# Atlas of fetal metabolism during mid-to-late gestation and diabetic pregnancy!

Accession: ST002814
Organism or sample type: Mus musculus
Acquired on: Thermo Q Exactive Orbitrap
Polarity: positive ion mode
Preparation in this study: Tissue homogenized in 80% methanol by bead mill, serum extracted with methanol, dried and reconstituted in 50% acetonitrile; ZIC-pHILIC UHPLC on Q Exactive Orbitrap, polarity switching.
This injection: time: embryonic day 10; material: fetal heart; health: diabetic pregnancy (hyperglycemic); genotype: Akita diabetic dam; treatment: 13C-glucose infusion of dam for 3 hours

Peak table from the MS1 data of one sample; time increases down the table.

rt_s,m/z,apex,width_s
18,212.125,4.9e4,17
18,410.182,5.3e3,58
24,212.128,7.5e4,74
24,212.052,2.4e4,50
24,551.127,6.0e3,64
28,212.074,1.5e4,20
28,239.128,5.0e3,20
31,216.195,5.0e3,30
34,171.105,5.6e3,54
34,223.168,5.4e3,30
34,331.173,5.1e3,17
38,212.177,3.9e4,14
38,234.089,9.1e3,34
38,202.921,5.1e3,44
41,212.061,7.5e4,44
45,155.081,5.1e3,24
48,212.014,3.2e4,17
55,212.063,5.5e4,27
55,171.137,2.4e4,24
55,104.082,6.7e3,64
58,171.120,8.7e3,37
58,234.089,8.3e3,14
58,230.117,4.9e3,21
58,135.080,4.9e3,51
62,154.990,1.7e4,61
62,234.114,9.2e3,37
62,196.016,6.7e3,51
62,137.025,5.4e3,41
62,229.126,5.1e3,34
65,212.075,1.4e4,30
65,213.131,5.7e3,24
65,299.159,5.3e3,44
65,144.081,5.2e3,30
65,287.221,5.2e3,30
65,208.154,5.1e3,64
68,118.100,6.2e3,61
72,211.144,5.0e3,37
75,212.059,7.0e4,24
84,317.195,3.8e5,11
84,418.254,3.7e5,11
